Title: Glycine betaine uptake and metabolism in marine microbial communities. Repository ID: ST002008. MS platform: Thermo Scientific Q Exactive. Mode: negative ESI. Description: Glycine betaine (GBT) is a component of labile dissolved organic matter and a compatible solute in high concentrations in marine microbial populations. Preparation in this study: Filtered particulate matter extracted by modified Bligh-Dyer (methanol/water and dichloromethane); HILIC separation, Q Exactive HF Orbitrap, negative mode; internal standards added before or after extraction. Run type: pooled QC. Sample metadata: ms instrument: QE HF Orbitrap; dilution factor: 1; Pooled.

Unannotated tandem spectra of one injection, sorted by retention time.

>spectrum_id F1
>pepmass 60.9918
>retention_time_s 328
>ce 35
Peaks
60.9919;100.0

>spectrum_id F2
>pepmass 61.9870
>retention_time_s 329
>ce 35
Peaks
60.9919;0.8
61.9872;100.0
61.9952;53.0

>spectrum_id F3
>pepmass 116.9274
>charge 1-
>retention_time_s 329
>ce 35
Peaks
71.0490;0.7
73.0282;1.8
99.9247;23.6
116.9274;100.0

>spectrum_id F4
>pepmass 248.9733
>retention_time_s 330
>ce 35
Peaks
248.9732;100.0

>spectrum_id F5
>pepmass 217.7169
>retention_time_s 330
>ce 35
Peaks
65.7376;69.3
72.0772;89.1
88.1584;82.5
98.7447;68.8
99.7755;74.7
102.9335;79.2
108.4898;77.2
142.4490;100.0
167.8751;69.5

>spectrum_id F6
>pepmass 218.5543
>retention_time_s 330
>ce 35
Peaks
50.8944;82.1
85.0274;94.9
101.0628;83.7
117.1430;95.5
141.1328;99.9
158.0434;100.0

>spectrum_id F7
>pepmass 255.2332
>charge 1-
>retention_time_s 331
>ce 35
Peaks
50.0285;0.7
82.0225;1.0
93.8580;0.9
255.2330;100.0

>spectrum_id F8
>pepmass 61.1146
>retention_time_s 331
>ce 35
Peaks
60.9669;0.7
60.9919;100.0

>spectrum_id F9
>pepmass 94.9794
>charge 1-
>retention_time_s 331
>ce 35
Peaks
76.9688;100.0
79.9562;2.2
94.9795;51.9

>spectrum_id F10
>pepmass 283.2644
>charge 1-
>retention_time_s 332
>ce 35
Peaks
61.9249;1.2
123.8576;1.1
205.1668;1.2
217.0024;3.4
217.0158;14.5
225.9890;1.1
228.9285;1.1
283.2644;100.0

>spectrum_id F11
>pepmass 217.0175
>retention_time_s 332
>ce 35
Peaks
50.0785;94.4
71.0994;83.0
122.0826;94.5
171.1469;88.4
187.7945;100.0
207.2560;89.0
215.2358;87.9

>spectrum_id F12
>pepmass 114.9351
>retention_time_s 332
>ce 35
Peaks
56.9217;0.9
60.9171;1.0
66.0056;1.0
68.1023;1.0
71.0127;1.3
71.0490;2.1
97.9300;2.8
114.9353;100.0

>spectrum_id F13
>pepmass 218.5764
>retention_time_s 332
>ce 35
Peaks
75.9809;85.7
80.0745;77.3
136.0658;84.4
207.8656;100.0

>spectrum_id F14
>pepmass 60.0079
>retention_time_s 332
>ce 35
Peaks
59.9841;22.1
60.0078;100.0
60.0318;0.5

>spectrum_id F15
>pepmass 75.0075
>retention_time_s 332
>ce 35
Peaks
51.3006;14.1
51.4086;15.1
54.3148;15.6
59.9661;100.0
71.2464;13.9
75.0075;78.4

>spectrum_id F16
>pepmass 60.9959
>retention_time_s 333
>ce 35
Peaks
60.9919;100.0

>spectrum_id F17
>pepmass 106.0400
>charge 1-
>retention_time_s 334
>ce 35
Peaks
53.9208;1.6
64.0181;17.4
65.0133;18.6
93.8678;1.7
103.1326;1.6
106.0399;100.0

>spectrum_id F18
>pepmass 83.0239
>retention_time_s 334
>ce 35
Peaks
72.9004;3.6
83.0239;100.0

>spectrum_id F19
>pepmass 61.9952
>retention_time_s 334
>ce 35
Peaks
60.9919;1.0
61.9872;100.0
61.9952;55.5

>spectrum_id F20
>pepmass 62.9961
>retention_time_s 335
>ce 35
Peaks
62.9961;100.0

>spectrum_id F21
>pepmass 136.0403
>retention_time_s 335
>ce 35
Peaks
93.0213;4.7
108.0322;15.6
109.0293;4.8
109.9409;9.1
136.0403;100.0

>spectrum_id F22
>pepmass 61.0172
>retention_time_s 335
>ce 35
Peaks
60.9919;100.0

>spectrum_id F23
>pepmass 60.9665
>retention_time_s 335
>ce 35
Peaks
60.9919;100.0

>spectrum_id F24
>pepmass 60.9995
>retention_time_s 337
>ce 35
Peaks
60.9919;100.0

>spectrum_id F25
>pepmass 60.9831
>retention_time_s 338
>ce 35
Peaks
60.9919;100.0

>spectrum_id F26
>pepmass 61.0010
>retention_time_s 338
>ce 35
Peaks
60.9919;100.0

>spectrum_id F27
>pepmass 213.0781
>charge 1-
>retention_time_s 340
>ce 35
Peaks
63.9612;15.8
64.9690;44.7
65.9685;2.8
92.0494;6.3
93.0527;6.3
136.0428;4.9
137.0464;2.8
141.0007;3.9
142.0043;5.3
147.0999;19.0
149.1155;26.0
156.0117;3.3
157.0153;3.6
213.0782;100.0

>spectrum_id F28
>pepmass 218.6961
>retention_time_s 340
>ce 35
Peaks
57.0168;90.9
66.9144;88.8
179.8973;87.5
189.2039;100.0
194.8611;89.7

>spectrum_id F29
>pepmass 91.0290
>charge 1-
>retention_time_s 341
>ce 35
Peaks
50.0024;17.2
55.0253;2.2
59.0127;5.6
59.9661;9.2
61.0633;2.2
70.0753;2.4
74.9896;100.0
75.9608;2.9
91.0290;43.4

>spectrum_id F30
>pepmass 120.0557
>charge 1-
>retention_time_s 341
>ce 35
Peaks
58.5541;5.9
59.4790;7.3
78.6504;7.7
84.6752;7.8
97.0447;7.9
105.5269;7.8
120.0557;100.0

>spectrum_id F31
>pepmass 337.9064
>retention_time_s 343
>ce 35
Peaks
216.1515;3.2
216.1617;4.6
216.1764;24.8
216.1895;3.9
216.2008;2.1
248.9732;100.0

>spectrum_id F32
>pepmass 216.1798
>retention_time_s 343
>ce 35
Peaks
57.9730;70.5
62.8281;86.2
64.2530;100.0
67.2001;80.0
68.3710;76.9
74.7527;78.7
86.9900;82.7
99.2864;79.4
109.7424;80.6
118.6915;72.6
157.8466;88.7
184.7276;94.4

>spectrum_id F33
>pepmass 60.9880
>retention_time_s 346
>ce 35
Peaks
60.9918;100.0

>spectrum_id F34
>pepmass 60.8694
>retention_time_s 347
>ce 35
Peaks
60.9918;100.0

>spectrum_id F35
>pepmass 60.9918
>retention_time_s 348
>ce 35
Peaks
60.9918;100.0

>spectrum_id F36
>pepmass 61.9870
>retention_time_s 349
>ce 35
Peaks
60.9919;1.0
61.9871;100.0
61.9952;53.6

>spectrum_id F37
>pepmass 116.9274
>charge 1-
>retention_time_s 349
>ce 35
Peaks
71.0490;0.9
73.0282;2.2
97.0886;0.6
99.9246;22.5
116.9274;100.0

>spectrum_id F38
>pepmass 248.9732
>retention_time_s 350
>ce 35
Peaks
248.9731;100.0

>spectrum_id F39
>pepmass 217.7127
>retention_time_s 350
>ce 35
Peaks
58.3776;81.3
65.5101;84.5
66.6751;90.3
66.7466;93.1
68.2138;91.6
88.4457;91.6
130.6820;89.9
134.2023;100.0
139.4184;97.2
140.7599;91.2
158.4219;94.6
213.3533;93.9

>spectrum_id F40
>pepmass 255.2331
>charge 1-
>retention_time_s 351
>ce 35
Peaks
53.0477;0.9
107.9617;0.9
137.0864;1.0
217.7460;1.0
235.8870;1.1
255.2330;100.0

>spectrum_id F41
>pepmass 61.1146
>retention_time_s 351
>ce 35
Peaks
60.9919;100.0

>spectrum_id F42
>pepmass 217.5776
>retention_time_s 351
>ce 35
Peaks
56.1369;92.8
58.3064;81.9
67.3962;87.1
83.4681;91.6
197.9166;100.0

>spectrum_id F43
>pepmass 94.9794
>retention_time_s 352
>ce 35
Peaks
76.9688;100.0
94.9794;48.0

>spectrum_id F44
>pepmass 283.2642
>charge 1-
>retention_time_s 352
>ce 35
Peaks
86.0330;1.1
103.0720;1.1
134.9185;1.1
217.0020;3.1
217.0159;14.4
275.8898;1.2
276.0622;1.2
283.2643;100.0

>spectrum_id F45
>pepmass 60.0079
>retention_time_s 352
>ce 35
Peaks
59.9840;38.5
60.0079;100.0

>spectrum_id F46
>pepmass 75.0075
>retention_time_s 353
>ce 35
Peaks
59.9660;100.0
75.0076;73.2

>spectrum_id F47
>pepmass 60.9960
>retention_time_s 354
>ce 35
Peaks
60.9919;100.0

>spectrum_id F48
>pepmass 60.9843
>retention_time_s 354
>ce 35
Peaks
60.9918;100.0

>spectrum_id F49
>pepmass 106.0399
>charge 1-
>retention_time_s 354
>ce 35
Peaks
64.0180;12.8
65.0133;19.3
79.9727;1.7
106.0399;100.0

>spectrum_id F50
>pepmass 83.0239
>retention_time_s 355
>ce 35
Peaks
52.9100;2.1
68.0004;2.7
77.0962;2.1
83.0239;100.0

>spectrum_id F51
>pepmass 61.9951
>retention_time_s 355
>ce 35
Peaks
60.9919;0.8
61.9871;100.0
61.9952;55.5

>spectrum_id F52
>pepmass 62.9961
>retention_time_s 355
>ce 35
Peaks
60.9919;0.5
62.9961;100.0

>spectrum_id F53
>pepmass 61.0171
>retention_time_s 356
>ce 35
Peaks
60.9919;100.0

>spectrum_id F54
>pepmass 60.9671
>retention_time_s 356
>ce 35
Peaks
60.9919;100.0

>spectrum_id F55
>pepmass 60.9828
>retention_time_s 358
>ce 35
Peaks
60.9919;100.0

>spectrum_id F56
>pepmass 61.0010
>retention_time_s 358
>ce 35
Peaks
60.9919;100.0

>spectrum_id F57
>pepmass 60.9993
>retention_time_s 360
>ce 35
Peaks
60.9919;100.0

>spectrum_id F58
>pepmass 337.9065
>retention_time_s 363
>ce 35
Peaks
216.1437;2.1
216.1538;3.0
216.1635;7.9
216.1780;21.4
216.1989;2.3
248.9732;100.0

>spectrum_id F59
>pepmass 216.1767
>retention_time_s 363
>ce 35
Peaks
65.0131;89.9
68.5235;91.6
71.4314;84.7
81.7341;80.9
81.7504;82.0
86.4076;89.4
87.5253;97.0
107.2401;93.2
114.6906;95.9
122.7269;91.7
123.5737;91.6
129.2490;82.4
152.6628;73.4
153.4369;100.0

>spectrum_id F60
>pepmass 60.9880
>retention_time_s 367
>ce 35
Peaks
60.9919;100.0

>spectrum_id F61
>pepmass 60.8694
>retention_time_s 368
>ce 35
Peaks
60.9919;100.0

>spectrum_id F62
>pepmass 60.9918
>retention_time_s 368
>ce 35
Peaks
60.9919;100.0

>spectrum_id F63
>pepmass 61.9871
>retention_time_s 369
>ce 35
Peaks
60.9919;0.7
61.9871;100.0
61.9952;51.1

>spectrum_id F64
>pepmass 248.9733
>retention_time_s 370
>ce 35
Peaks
248.9732;100.0

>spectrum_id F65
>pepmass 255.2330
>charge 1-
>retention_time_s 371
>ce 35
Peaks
96.0328;1.0
168.9661;0.9
217.5627;5.0
217.5782;7.8
218.6974;1.9
218.7065;2.2
218.7155;1.9
218.7258;1.6
255.2330;100.0

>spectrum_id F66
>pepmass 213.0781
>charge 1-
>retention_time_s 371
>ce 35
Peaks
63.9612;15.7
64.9690;47.1
65.9685;2.5
92.0494;5.6
93.0527;7.7
136.0428;4.4
137.0463;2.8
141.0007;4.9
142.0041;5.7
147.0999;16.6
149.1155;30.4
156.0116;2.9
157.0155;3.9
213.0782;100.0

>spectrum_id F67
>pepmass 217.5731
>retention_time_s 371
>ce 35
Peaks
50.0359;69.8
50.2581;66.7
51.3529;91.7
53.8669;77.6
55.8674;78.8
60.0442;72.0
66.8681;74.4
85.2963;81.4
94.4005;86.0
94.4721;76.8
110.8239;80.4
120.3438;89.1
170.7108;100.0
192.8605;82.8

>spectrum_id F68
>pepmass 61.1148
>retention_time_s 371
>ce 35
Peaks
60.9919;100.0

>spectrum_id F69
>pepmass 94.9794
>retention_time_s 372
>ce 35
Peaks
76.9688;100.0
79.9561;2.5
94.9794;50.8

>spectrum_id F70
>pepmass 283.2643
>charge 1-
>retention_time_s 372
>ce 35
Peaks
216.9965;1.7
217.0073;13.2
217.0217;4.8
263.8861;1.2
276.1175;1.2
283.2644;100.0

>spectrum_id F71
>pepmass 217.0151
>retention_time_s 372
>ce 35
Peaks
103.0478;89.7
121.1284;99.7
156.8920;100.0
189.8625;96.9

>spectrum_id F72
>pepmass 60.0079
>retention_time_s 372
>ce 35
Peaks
59.9840;29.1
60.0078;100.0

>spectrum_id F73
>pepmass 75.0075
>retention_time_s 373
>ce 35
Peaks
53.2982;14.1
59.9661;100.0
75.0075;82.5

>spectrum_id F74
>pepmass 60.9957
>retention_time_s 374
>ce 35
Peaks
60.9919;100.0

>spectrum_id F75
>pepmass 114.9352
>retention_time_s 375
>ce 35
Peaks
59.0126;1.0
71.0490;1.4
84.0962;1.0
97.9302;1.0
98.0285;1.0
114.9352;100.0

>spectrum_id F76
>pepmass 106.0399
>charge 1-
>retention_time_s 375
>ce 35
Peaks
64.0180;17.3
65.0133;18.4
101.1054;3.2
106.0399;100.0

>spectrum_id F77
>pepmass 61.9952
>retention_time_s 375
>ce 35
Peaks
60.9919;0.7
61.9871;100.0
61.9952;49.6

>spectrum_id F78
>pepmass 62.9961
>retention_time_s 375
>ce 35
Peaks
60.9919;0.5
62.9961;100.0

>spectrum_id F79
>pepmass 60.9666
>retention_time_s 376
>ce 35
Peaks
60.9919;100.0

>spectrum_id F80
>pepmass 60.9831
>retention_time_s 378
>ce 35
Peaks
60.9919;100.0

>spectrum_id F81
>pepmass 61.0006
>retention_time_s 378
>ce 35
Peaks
60.9919;100.0

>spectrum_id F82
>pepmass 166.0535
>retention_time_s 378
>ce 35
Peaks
79.9562;50.2
80.9640;4.2
166.0536;100.0

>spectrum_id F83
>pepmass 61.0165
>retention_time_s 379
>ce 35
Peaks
60.9919;100.0

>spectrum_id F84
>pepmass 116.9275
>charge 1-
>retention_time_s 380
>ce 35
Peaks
71.0489;1.1
73.0282;2.3
99.9246;27.2
116.9274;100.0

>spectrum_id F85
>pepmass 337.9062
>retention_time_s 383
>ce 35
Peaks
216.1725;28.0
216.1959;2.5
248.9732;100.0

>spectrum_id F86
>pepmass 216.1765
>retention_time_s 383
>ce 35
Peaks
56.6368;76.4
64.0978;74.3
65.6710;72.5
71.5433;75.2
77.6182;80.6
102.4557;72.9
109.8016;75.5
115.5339;78.5
118.3481;75.0
126.4760;84.2
157.5933;83.8
161.9544;74.3
163.5876;77.6
177.8542;100.0

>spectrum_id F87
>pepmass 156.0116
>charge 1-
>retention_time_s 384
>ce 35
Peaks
78.9721;4.1
79.9799;5.1
92.0494;67.5
156.0116;100.0

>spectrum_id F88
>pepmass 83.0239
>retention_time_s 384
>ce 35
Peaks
68.0003;3.8
83.0239;100.0

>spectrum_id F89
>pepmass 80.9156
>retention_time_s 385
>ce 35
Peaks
80.9156;100.0
80.9640;8.2
81.0446;0.9

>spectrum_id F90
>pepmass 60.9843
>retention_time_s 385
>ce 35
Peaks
60.9919;100.0

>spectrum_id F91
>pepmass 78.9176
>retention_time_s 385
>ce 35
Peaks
78.9177;100.0
78.9658;1.5
